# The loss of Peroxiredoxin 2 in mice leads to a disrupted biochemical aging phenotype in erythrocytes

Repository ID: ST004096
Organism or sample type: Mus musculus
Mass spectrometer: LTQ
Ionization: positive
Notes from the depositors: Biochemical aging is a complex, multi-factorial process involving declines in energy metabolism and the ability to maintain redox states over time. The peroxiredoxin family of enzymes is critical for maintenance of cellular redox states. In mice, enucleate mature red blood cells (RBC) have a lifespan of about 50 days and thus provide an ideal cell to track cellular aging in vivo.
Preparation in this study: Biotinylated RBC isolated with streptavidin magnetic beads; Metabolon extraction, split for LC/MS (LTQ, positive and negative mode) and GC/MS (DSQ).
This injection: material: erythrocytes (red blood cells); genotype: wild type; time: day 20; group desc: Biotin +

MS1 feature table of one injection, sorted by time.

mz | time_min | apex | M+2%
824.5 | 5.30 | 4.2e4 | -
712.3 | 5.30 | 3.4e4 | -
730.7 | 5.30 | 2.9e4 | -
510.2 | 5.30 | 2.6e4 | -
821.0 | 5.30 | 2.4e4 | -
233.1 | 5.30 | 2.3e4 | -
658.5 | 5.30 | 1.8e4 | -
487.4 | 5.30 | 1.6e4 | -
582.3 | 5.30 | 1.4e4 | -
413.4 | 5.30 | 7.5e4 | -
849.8 | 5.30 | 6.0e4 | -
822.7 | 5.30 | 5.6e4 | -
408.3 | 5.30 | 5.4e4 | -
850.6 | 5.30 | 5.3e4 | -
437.4 | 5.30 | 5.1e4 | -
815.5 | 5.30 | 5.1e4 | -
734.4 | 5.30 | 5.0e4 | -
802.5 | 5.30 | 4.5e4 | -
828.4 | 5.30 | 4.3e4 | -
809.3 | 5.30 | 4.2e4 | -
465.4 | 5.30 | 3.9e4 | -
851.3 | 5.30 | 3.8e4 | -
491.5 | 5.30 | 3.7e4 | -
698.7 | 5.30 | 3.6e4 | -
495.2 | 5.30 | 3.5e4 | -
716.9 | 5.30 | 3.4e4 | -
296.2 | 5.30 | 3.3e4 | -
740.8 | 5.30 | 2.9e4 | -
801.6 | 5.30 | 2.8e4 | -
591.6 | 5.30 | 2.8e4 | -
799.2 | 5.30 | 2.5e4 | -
137.2 | 5.30 | 1.6e4 | -
728.6 | 5.31 | 8.7e4 | -
828.8 | 5.31 | 8.2e4 | -
387.3 | 5.31 | 7.3e4 | -
723.1 | 5.31 | 7.3e4 | -
251.2 | 5.31 | 5.7e4 | -
724.8 | 5.31 | 4.5e4 | -
875.9 | 5.31 | 2.2e4 | -
518.4 | 5.31 | 1.9e4 | -
706.1 | 5.31 | 1.8e4 | -
631.5 | 5.31 | 1.7e4 | -
537.1 | 5.31 | 1.7e4 | -
877.3 | 5.31 | 1.4e4 | -
729.1 | 5.32 | 8.7e4 | -
305.3 | 5.32 | 7.7e4 | -
415.3 | 5.32 | 6.4e4 | -
702.3 | 5.32 | 4.9e4 | -
696.2 | 5.32 | 3.7e4 | -
574.3 | 5.32 | 3.2e4 | -
652.4 | 5.32 | 2.7e4 | -
155.1 | 5.32 | 2.3e4 | -
630.7 | 5.32 | 2.0e4 | -
846.0 | 5.32 | 1.9e4 | -
608.4 | 5.32 | 1.8e4 | -
727.6 | 5.32 | 8.5e4 | -
476.2 | 5.32 | 6.3e4 | -
386.4 | 5.32 | 5.9e4 | -
449.4 | 5.32 | 5.0e4 | -
825.0 | 5.32 | 4.0e4 | -
492.2 | 5.32 | 3.1e4 | -
804.8 | 5.32 | 3.0e4 | -
779.4 | 5.32 | 2.9e4 | -
532.2 | 5.32 | 2.7e4 | -
763.5 | 5.32 | 2.1e4 | -
589.6 | 5.32 | 1.9e4 | -
540.2 | 5.32 | 1.6e4 | -
891.2 | 5.32 | 1.3e4 | -
664.9 | 5.32 | 1.3e4 | -
378.2 | 5.33 | 5.1e4 | -
414.2 | 5.33 | 4.9e4 | -
372.3 | 5.33 | 4.2e4 | -
714.8 | 5.33 | 2.7e4 | -
762.1 | 5.33 | 1.9e4 | -
556.4 | 5.33 | 1.8e4 | -
634.0 | 5.33 | 1.6e4 | -
892.2 | 5.33 | 1.3e4 | -
522.6 | 5.34 | 6.7e4 | -
299.3 | 5.34 | 6.2e4 | -
166.1 | 5.34 | 4.8e4 | -
791.6 | 5.34 | 4.1e4 | -
739.6 | 5.34 | 2.3e4 | -
738.6 | 5.34 | 2.2e4 | -
721.0 | 5.34 | 2.2e4 | -
214.2 | 5.34 | 1.8e4 | -
626.6 | 5.34 | 1.5e4 | -
292.1 | 5.35 | 8.6e4 | -
822.3 | 5.35 | 5.5e4 | -
511.3 | 5.35 | 5.2e4 | 27
644.4 | 5.35 | 3.4e4 | -
780.6 | 5.35 | 2.4e4 | -
579.4 | 5.35 | 2.2e4 | -
818.4 | 5.35 | 1.9e4 | -
817.4 | 5.35 | 1.7e4 | -
607.4 | 5.35 | 1.6e4 | -
758.9 | 5.35 | 5.7e4 | -
773.7 | 5.35 | 3.7e4 | -
506.2 | 5.35 | 3.6e4 | -
796.4 | 5.35 | 3.6e4 | -
757.5 | 5.35 | 2.6e4 | -
